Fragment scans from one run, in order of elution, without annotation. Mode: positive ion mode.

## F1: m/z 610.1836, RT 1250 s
**large [above 20% of base peak]** 221.0846,285.0099,355.0702
**medium [5-20%]** 149.0450,239.0954,266.9990,281.0512,299.0620,400.9847,415.0368,418.9949
**small [below 5%]** 147.0658,344.9774,489.0545

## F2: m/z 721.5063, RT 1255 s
**large [above 20% of base peak]** 160.0092,218.7776,283.2651,313.7295,357.1492,371.1632,555.6876,648.6428

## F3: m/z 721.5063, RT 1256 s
**large [above 20% of base peak]** 283.3336,636.4516,661.4041,663.0209,685.5222,702.9419,703.5871,704.6362
**medium [5-20%]** 574.7054,637.3823,657.7612,659.1295,662.1981,686.5229

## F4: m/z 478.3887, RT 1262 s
**large [above 20% of base peak]** 167.9938
**medium [5-20%]** 107.9667,162.0729,164.9211,229.2097,242.7929,334.3233,343.1301,357.1453,358.1513,359.1495,460.2304,460.5336,478.3880

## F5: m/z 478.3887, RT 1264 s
**large [above 20% of base peak]** 393.0452,419.1277,460.2563,461.3172
**medium [5-20%]** 343.0441,349.3311,390.3690,394.0970,405.2930,418.3100,420.0680,421.1388,442.4100,459.4547

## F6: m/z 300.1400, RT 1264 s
**large [above 20% of base peak]** 258.1895,282.2632,283.2393
**medium [5-20%]** 125.0187,137.1797,186.2153,228.1844,240.0443,240.8567,242.2215,243.1138,245.7462,259.2179,265.2160

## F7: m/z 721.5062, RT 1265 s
**large [above 20% of base peak]** 335.1198,483.1000,557.5000,636.5067,661.3124,702.9808,703.6723,704.3975,721.5054
**medium [5-20%]** 474.8792,587.2849,592.3884,635.6118,701.6179

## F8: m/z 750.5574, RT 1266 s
**large [above 20% of base peak]** 663.5076,732.6000,750.5596
**medium [5-20%]** 588.4841,607.4386,614.0602,629.3395,664.6504,665.2982,665.9705,690.3506,692.4868,715.0161,733.5527

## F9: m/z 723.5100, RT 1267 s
**large [above 20% of base peak]** 663.3554,664.3622,705.4986,706.4406
**medium [5-20%]** 309.2999,534.5765,579.1934,637.7897,638.8976,662.7316,704.6082
**small [below 5%]** 310.2165,608.4783,685.3925

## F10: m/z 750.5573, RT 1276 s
**large [above 20% of base peak]** 663.4637,665.0069,687.5268,690.5966,731.8594,732.5583,733.5642
**medium [5-20%]** 607.4332,636.6703,692.3402,707.5569,714.6448,715.5864,721.0502

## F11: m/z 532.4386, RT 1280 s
**large [above 20% of base peak]** 514.2680,515.3762
**medium [5-20%]** 274.2287,345.2365,346.2144,371.1858,447.0646,472.1739,474.3849,497.3058
**small [below 5%]** 273.3258,291.3152,473.2039,476.3478

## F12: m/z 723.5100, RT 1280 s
**large [above 20% of base peak]** 133.0860,157.9022,247.2017,291.2319,292.2362,309.2793,357.1474,538.6191,559.5111
**medium [5-20%]** 187.1898,202.8242,328.1456,620.9703,647.4288

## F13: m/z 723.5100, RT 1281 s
**large [above 20% of base peak]** 638.0847,663.3557,664.5371,705.4534,706.4514
**medium [5-20%]** 386.7588,575.1595,625.4910,639.2297,661.2657,665.4510,688.5749,704.3224,714.8428

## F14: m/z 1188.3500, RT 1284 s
**large [above 20% of base peak]** 701.2659,748.7017,941.0022,1074.4595,1103.3009,1124.9956,1128.6636,1130.5784,1145.1044,1152.0082,1160.3590,1161.4783,1170.0265,1170.7681

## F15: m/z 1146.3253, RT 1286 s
**large [above 20% of base peak]** 280.9514,299.1090,430.0349,657.5500,1025.1422,1069.7629,1092.7792,1111.3683,1112.2354
**medium [5-20%]** 266.8620,285.0827,429.0857,503.1084,874.0868

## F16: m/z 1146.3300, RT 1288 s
**large [above 20% of base peak]** 355.0983,428.6859,474.2784,503.2281,1007.8907,1060.6145,1064.3430,1085.9834,1088.7950,1104.1385,1110.8447,1128.0593
**medium [5-20%]** 946.0820,997.2306

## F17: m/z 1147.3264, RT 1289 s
**large [above 20% of base peak]** 447.2698,845.2963,856.8923,871.2812,875.1559,1022.6404,1064.3881,1098.2159,1101.8687,1102.8008,1113.9692,1118.0602,1120.3970,1131.6057

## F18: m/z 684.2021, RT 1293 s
**large [above 20% of base peak]** 149.0452,221.0848,225.0435,341.0182,355.0707,359.0291,429.0892
**medium [5-20%]** 239.0956,266.9993,281.0516,285.0102,299.0624,400.9852,475.0042

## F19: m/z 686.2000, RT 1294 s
**large [above 20% of base peak]** 149.0450,221.0846,225.0433,341.0178,342.0185,343.0158,355.0703,356.0709,357.0678,359.0289,360.0292,361.0264,429.0887,431.0874

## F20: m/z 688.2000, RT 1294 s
**large [above 20% of base peak]** 149.0450,221.0845,223.0803,341.0179,342.0185,343.0154,344.0161,345.0136,357.0677,359.0590,361.0262,362.0263,363.0237,431.0866

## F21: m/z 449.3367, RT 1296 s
**large [above 20% of base peak]** 125.8549,229.7633,261.1356,392.4547,400.9070,420.4779

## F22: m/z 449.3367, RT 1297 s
**large [above 20% of base peak]** 389.1172,430.7089,431.4180,432.2976,440.2971
**medium [5-20%]** 291.3168,347.3481,361.2142,364.0384,373.3801,386.7297,391.3000,408.2243,440.9430

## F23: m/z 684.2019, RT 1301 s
**large [above 20% of base peak]** 149.0450,221.0845,225.0431,341.0178,355.0702,359.0287,429.0887
**medium [5-20%]** 207.0325,239.0952,266.9990,281.0515,285.0097,299.0619,400.9847

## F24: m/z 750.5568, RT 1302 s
**large [above 20% of base peak]** 184.0740,199.2367,337.2743,363.9662,364.8028,431.6532,440.2188,504.1359,551.3264,669.4901,699.4125,735.9487

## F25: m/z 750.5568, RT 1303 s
**large [above 20% of base peak]** 663.5450,665.0439,669.5255,687.4234,690.2616,692.6104,731.8795,732.5910,733.5402
**medium [5-20%]** 607.3647,665.9101,707.5751,713.9100,715.7418

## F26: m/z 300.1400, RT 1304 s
**large [above 20% of base peak]** 165.8578,172.1362,226.1509,282.2315,283.1157
**medium [5-20%]** 108.9186,128.1149,142.1734,209.1134,228.1741,238.0697,241.0949,246.1187,258.1927

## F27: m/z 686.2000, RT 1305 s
**large [above 20% of base peak]** 149.0450,221.0847,225.0438,341.0173,342.0174,343.0154,355.0702,356.0704,357.0681,359.0286,360.0291,361.0262,429.0875,431.0875

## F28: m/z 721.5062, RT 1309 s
**large [above 20% of base peak]** 373.1066,465.2912,588.4432,636.2979,660.5559,661.5093,663.2501,685.2188,694.5687,702.6058,703.6123,704.5281
**medium [5-20%]** 635.5623,677.3298

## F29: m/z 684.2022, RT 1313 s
**large [above 20% of base peak]** 149.0451,221.0848,225.0434,341.0180,355.0705,359.0289,429.0888
**medium [5-20%]** 239.0954,266.9993,281.0515,285.0100,299.0620,400.9851,475.0037

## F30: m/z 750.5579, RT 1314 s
**large [above 20% of base peak]** 93.9014,112.1446,120.9661,164.0089,173.8543,374.8477,376.0287,441.2396,539.1976,551.3264,637.7721,669.4838,675.6461,707.4962

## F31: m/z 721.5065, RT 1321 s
**large [above 20% of base peak]** 465.2575,636.3725,661.4128,663.5344,703.3593,704.4579,721.4960
**medium [5-20%]** 283.2627,483.4290,574.3461,635.6958,637.1406,685.5264,694.5530

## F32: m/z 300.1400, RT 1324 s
**large [above 20% of base peak]** 212.2596,226.0906,236.1870,241.1266,242.1301,257.9589,259.0914,282.1945,283.1872
**medium [5-20%]** 90.0104,152.0785,166.0799,195.1985,257.0904

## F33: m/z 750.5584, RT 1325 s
**large [above 20% of base peak]** 364.3295,652.6326,663.4700,664.7196,665.7112,687.5685,690.4914,691.6217,692.6712,707.5701,715.7039,731.6817,732.6398,733.5552

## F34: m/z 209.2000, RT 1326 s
**large [above 20% of base peak]** 148.9606,167.0154,190.9775
**medium [5-20%]** 138.9986,182.1775
**small [below 5%]** 100.0887,127.1146,133.0828,153.0905,163.1268,166.0912,168.0317,173.1758,191.9846

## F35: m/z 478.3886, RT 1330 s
**large [above 20% of base peak]** 419.1810,460.3430,461.3298
**medium [5-20%]** 168.0440,349.1974,391.3121,393.0485,415.2143,418.1567,422.2456,436.1895,442.3442,459.5598,469.7559

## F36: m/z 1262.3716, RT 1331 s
**large [above 20% of base peak]** 663.2443,1026.0468,1119.4077,1175.5602,1188.9355,1202.2434,1213.6355,1220.7542,1245.7444
**medium [5-20%]** 569.6613,1007.7070,1160.4546,1211.6954,1233.7814

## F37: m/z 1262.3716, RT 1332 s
**large [above 20% of base peak]** 874.0509,976.8784,1005.8760,1113.5576,1152.0641,1159.8145,1174.1929,1176.9310,1202.7643,1203.8873,1217.8430,1220.6179,1235.9746,1244.9098

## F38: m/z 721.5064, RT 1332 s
**large [above 20% of base peak]** 465.2906,636.2803,657.9608,661.5938,663.4554,685.3998,694.5557,703.4107,704.5239
**medium [5-20%]** 387.0784,479.2123,483.2353,595.4255,637.1608

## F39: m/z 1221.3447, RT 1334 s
**large [above 20% of base peak]** 1187.1541,1204.8174
**medium [5-20%]** 299.9586,355.9993,428.8077,449.2622,965.7172,1159.7968,1165.6813,1166.9384,1171.5316,1179.0162,1180.1627,1185.6461

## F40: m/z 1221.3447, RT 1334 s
**large [above 20% of base peak]** 340.9969,355.1652,429.2142,1113.4445,1186.1332,1187.8461
**medium [5-20%]** 269.9139,345.0853,430.0621,503.0663,504.1273,1035.8799,1174.2974,1203.7645

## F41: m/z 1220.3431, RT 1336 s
**large [above 20% of base peak]** 355.0879,421.4258,503.2243,821.5265,1034.0420,1076.4581,1134.9960,1146.2520,1157.1200,1181.7679,1184.4880,1185.1958,1202.4329
**medium [5-20%]** 445.1725

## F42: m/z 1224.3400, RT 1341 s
**large [above 20% of base peak]** 358.1281,1139.4216,1188.3169,1189.2010,1202.0004,1205.8806,1206.9210
**medium [5-20%]** 309.3334,886.5284,991.0768,1055.7847,1092.8274,1175.7245,1179.9420

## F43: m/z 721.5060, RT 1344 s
**large [above 20% of base peak]** 636.2521,637.0399,661.3195,663.4383,685.5364,686.5652,694.5666,702.5674,703.4900,704.5879
**medium [5-20%]** 371.2051,465.3314,557.1948,595.4135

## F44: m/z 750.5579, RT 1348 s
**large [above 20% of base peak]** 663.3268,665.1005,687.4631,690.4672,691.4371,692.4626,714.4819,715.5211,731.8394,732.5587,733.4984,741.4586
**medium [5-20%]** 494.3038,652.6758

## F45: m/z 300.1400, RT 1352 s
**large [above 20% of base peak]** 240.7990,257.1272,282.1308,283.1479
**medium [5-20%]** 193.0474,202.1169,204.1159,222.1283,224.9253,225.9735,258.9266,265.1731,269.9373,277.1127

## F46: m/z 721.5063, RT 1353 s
**large [above 20% of base peak]** 465.4110,636.2401,661.3276,663.5098,685.5220,694.5471,702.6157,703.6714,704.6071
**medium [5-20%]** 537.4877,636.9572,659.6890,662.0890,712.3668

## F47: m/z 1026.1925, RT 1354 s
**large [above 20% of base peak]** 906.0112,994.0104
**medium [5-20%]** 905.1214,1010.0395
**small [below 5%]** 743.9388,817.0690,817.9873,830.8774,831.9533,906.6945,920.1865,992.7806,995.0281,1008.7621

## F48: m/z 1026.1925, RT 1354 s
**large [above 20% of base peak]** 149.0449,221.0840,281.0507,460.9517,534.9712,594.9359,654.9032,728.9238,742.9698
**medium [5-20%]** 147.0647,225.0437,326.9629,400.9835,668.9595

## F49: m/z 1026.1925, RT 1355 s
**large [above 20% of base peak]** 905.0170,993.1207
**medium [5-20%]** 816.9771,831.0181,992.1745,1009.0699
**small [below 5%]** 609.0366,683.0037,743.0054,919.2015,1007.8969

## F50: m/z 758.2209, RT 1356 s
**large [above 20% of base peak]** 149.0450,221.0847,225.0433,281.0515,299.0621,341.0181,355.0705,359.0290,415.0373
**medium [5-20%]** 147.0659,239.0953,285.0099,344.9770,429.0889

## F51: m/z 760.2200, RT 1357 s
**large [above 20% of base peak]** 149.0450,221.0846,225.0433,281.0515,282.0518,283.0487,299.0621,341.0180,343.0158,355.0704,359.0289,361.0266,415.0372,417.0354

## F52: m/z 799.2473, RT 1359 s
**large [above 20% of base peak]** 547.2453,685.4778,780.4509,781.5369
**medium [5-20%]** 184.1198,565.2538,714.2698,737.7061,738.9036,739.6368,753.3778,755.5347,764.6076,782.4468

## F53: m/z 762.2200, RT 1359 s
**large [above 20% of base peak]** 149.0449,151.0418,221.0845,223.0808,225.0431,281.0515,282.0514,283.0486,299.0618,301.0592,343.0152,357.0679,361.0257,417.0353

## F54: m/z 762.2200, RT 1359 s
**large [above 20% of base peak]** 281.0443,282.0175,283.0328,284.1029,285.1139,429.0452,430.0787,431.1177,432.1425,433.0821,504.0697,505.1079,506.0922,507.0776

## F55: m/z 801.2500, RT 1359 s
**large [above 20% of base peak]** 548.3428,740.1777,741.6904,764.6771,782.8046,783.7753
**medium [5-20%]** 685.5767,713.9177,715.7582,716.6459,742.6948,743.7267,765.7290,771.4578

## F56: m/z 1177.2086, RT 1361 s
**large [above 20% of base peak]** 1040.9275,1129.0493,1143.1561
**medium [5-20%]** 879.0973,952.9975,967.0199,1055.0724,1071.0541,1092.8809,1118.2539,1141.8854,1145.1768,1159.5295,1160.8137

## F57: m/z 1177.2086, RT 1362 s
**large [above 20% of base peak]** 965.8908,1040.0171,1128.0702,1142.1006,1159.9885
**medium [5-20%]** 952.0472,1053.4031,1054.0947,1091.9762,1095.7728,1140.9324,1144.2008,1159.0945,1165.0140

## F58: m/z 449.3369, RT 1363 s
**large [above 20% of base peak]** 389.2041,431.2419,432.3813
**medium [5-20%]** 279.3446,291.2765,349.4134,363.7810,385.7481,390.1535,391.1786,403.2484,408.2006,413.1606,440.4291

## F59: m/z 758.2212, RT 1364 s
**large [above 20% of base peak]** 149.0450,221.0847,225.0433,281.0514,299.0621,341.0179,355.0705,359.0288,415.0371
**medium [5-20%]** 147.0658,239.0954,285.0099,344.9770,429.0892

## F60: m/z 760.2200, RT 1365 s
**large [above 20% of base peak]** 149.0449,221.0845,281.0511,282.0510,283.0484,299.0618,341.0179,343.0159,355.0701,357.0667,359.0288,361.0265,415.0366,417.0352

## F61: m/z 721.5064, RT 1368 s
**large [above 20% of base peak]** 465.3305,595.5375,636.2678,661.4338,675.3203,685.6041,686.6903,702.6821,703.5693,704.6146
**medium [5-20%]** 533.4737,639.5082,643.6059,663.3609

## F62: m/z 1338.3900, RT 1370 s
**large [above 20% of base peak]** 1081.5189,1244.2874,1276.1617,1294.8778,1320.1365,1320.7887,1322.2749
**medium [5-20%]** 619.4730,745.6317,809.6205,1099.0898

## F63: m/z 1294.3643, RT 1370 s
**large [above 20% of base peak]** 281.0185,429.1176,503.1937,1234.8799,1259.3444,1260.3744
**medium [5-20%]** 324.9237,430.2414,1041.9690,1161.5573,1209.6355,1235.6517,1255.3320,1278.2373

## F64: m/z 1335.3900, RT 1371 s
**large [above 20% of base peak]** 686.7416,1110.5255,1125.6117,1140.7045,1165.5508,1178.6616,1202.3004,1241.0376,1251.3572,1273.8920,1274.8138,1277.7815,1316.9388,1317.7749

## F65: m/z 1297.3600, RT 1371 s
**large [above 20% of base peak]** 429.2454,504.2106,897.8660,1012.6416,1165.7924,1176.4397,1194.4568,1205.8041,1211.9918,1236.5365,1253.1276,1262.2631,1279.0170,1279.8584

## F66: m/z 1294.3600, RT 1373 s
**large [above 20% of base peak]** 355.1918,881.7579,931.1227,984.7231,1180.0887,1209.3203,1233.9213,1234.7164,1235.4417,1238.1439,1258.3781,1259.6125,1275.9977,1276.7883

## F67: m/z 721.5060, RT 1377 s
**large [above 20% of base peak]** 92.0804,109.0998,145.1345,168.1041,223.2048,330.2180,338.3765,369.7003,439.1738,495.1463,546.6074,641.0955,712.5032

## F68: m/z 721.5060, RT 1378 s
**large [above 20% of base peak]** 636.3044,660.7740,661.5251,663.3829,685.4225,686.4117,694.6732,702.6414,703.6320,704.5616
**medium [5-20%]** 465.3314,493.4623,632.6371,674.8674

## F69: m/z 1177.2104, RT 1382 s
**large [above 20% of base peak]** 785.9915,843.8610,1093.3917,1159.9978,1160.9396
**medium [5-20%]** 724.8602,726.7073,866.8673,870.4850,1019.9493,1096.9927,1115.9716,1132.0596,1161.9539

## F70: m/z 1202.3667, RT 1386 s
**large [above 20% of base peak]** 1089.3875,1118.7168,1184.8621,1185.8694
**medium [5-20%]** 786.5968,891.7953,988.7563,1004.2133,1067.5968,1143.0515,1145.6460,1153.9154,1157.0330,1161.5483

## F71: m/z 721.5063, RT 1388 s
**large [above 20% of base peak]** 100.1214,107.9385,119.9967,188.1191,287.7489,371.1658,385.1750,434.1239,486.4870,504.3144,634.5508,698.8719

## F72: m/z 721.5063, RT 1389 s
**large [above 20% of base peak]** 465.3160,591.4297,607.3072,636.3194,637.2189,645.4841,647.4294,661.4413,685.5707,686.7388,694.6238,702.7350,703.6984,704.6696

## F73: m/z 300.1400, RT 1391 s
**large [above 20% of base peak]** 202.0226,241.0703,242.2358,264.3333,282.3478,283.3227
**medium [5-20%]** 109.0711,171.0680,173.1744,199.0986,200.1152,253.1079,254.9868,284.2724

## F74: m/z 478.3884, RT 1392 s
**large [above 20% of base peak]** 418.2980,419.2324,460.2394,461.1889
**medium [5-20%]** 349.2258,359.0657,391.2166,415.0403,420.2542,437.1009,438.1561,442.3733,449.1521,459.4049

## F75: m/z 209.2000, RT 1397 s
**large [above 20% of base peak]** 148.9836,166.9875,190.9615
**medium [5-20%]** 139.0597,182.1712,191.8311
**small [below 5%]** 100.0321,121.1267,149.8265,151.1538,153.0938,166.0711,167.9312,181.1670

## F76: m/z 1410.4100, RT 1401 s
**large [above 20% of base peak]** 805.9434,1090.3939,1092.1343,1111.8967,1213.3630,1222.1566,1259.4850,1297.9266,1307.2151,1351.1478,1363.8889,1374.3214,1381.0514,1392.8027

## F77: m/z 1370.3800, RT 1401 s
**large [above 20% of base peak]** 281.0632,327.1975,429.1390,430.2137,503.1482,823.4408,1239.8804,1284.7031,1307.1626,1310.1580,1312.0697,1334.7183,1335.3541,1352.9294

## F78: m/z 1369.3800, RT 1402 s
**large [above 20% of base peak]** 429.1783,872.5916,1333.9969,1351.9559
**medium [5-20%]** 355.2236,430.0029,577.4216,804.7853,1043.7950,1189.5039,1255.7762,1318.2023,1325.1624,1334.7443

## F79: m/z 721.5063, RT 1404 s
**large [above 20% of base peak]** 121.0240,134.0301,143.9401,263.1317,321.1071,341.0228,385.0581,465.5074,576.9742,612.4555,681.3411

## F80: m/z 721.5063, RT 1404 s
**large [above 20% of base peak]** 595.2205,636.0608,661.5280,663.3482,675.5413,685.5287,694.3568,702.9642,703.6832,704.5708
**medium [5-20%]** 465.3022,531.4139,537.4371,660.8383

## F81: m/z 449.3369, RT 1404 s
**large [above 20% of base peak]** 118.8550,119.0761,175.0428,200.0393,235.2703,259.1001,297.2939,333.2529,343.0136,345.1475,372.9540

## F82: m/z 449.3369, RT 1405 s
**large [above 20% of base peak]** 389.0941,431.3076
**medium [5-20%]** 283.1409,295.2703,364.1276,371.1602,386.3340,391.0625,392.1363,413.1023,414.1989,421.3565,432.1771,440.5320

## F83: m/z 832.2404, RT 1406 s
**large [above 20% of base peak]** 149.0450,221.0845,281.0514,285.0099,299.0620,341.0178,355.0703,415.0372
**medium [5-20%]** 225.0432,239.0952,266.9992,344.9769,359.0289,400.9848

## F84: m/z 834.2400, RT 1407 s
**large [above 20% of base peak]** 149.0448,221.0844,225.0428,281.0512,283.0486,285.0099,299.0616,341.0177,355.0701,356.0702,357.0676
**medium [5-20%]** 239.0951,282.0516,417.0342

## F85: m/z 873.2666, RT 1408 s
**large [above 20% of base peak]** 743.4973,758.1397,768.0984,788.4062,798.5153,809.4661,813.2305,814.3803,827.6927,829.1398,837.4174,838.7180,854.7438
**medium [5-20%]** 826.6857

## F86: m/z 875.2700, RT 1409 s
**large [above 20% of base peak]** 311.0183,563.4389,576.7260,577.5681,673.2973,784.6285,790.2507,801.9573,815.7627,829.8022,833.5402,839.4385,858.6953,865.8795

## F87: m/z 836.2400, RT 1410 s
**large [above 20% of base peak]** 149.0450,221.0845,223.0815,225.0428,281.0511,283.0480,287.0055,299.0615,301.0597,355.0700,356.0703,357.0678,358.0679,417.0362

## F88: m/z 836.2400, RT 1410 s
**large [above 20% of base peak]** 355.0734,356.0804,357.0436,358.0765,359.1160
**medium [5-20%]** 268.9734,281.0757,282.0233,283.1193,431.0961,505.0623,506.1419,507.0793,818.9639

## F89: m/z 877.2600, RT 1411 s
**large [above 20% of base peak]** 577.4975,603.4978,816.5939,817.4919,846.8923,858.7907,859.7086,860.5203
**medium [5-20%]** 687.5167,787.5507,791.1141,792.6038,848.4846,865.9456

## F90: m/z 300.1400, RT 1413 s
**large [above 20% of base peak]** 165.0134,240.2245,241.1180,245.1237,282.2787,283.2672
**medium [5-20%]** 138.1338,159.9970,198.8464,217.1074,238.2518,242.0652,254.1699,258.0043

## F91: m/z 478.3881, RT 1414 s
**large [above 20% of base peak]** 419.1162,460.2556,461.2857
**medium [5-20%]** 343.0407,348.2971,349.0699,357.0848,391.1665,392.8134,405.2329,415.1351,417.9084,420.1926,459.4508

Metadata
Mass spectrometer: LTQ Velos ETD
Study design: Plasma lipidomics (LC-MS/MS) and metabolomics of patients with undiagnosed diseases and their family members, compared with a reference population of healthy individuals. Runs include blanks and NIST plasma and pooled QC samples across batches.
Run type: blank
Method: LC-MS/MS lipidomics, positive mode
Project: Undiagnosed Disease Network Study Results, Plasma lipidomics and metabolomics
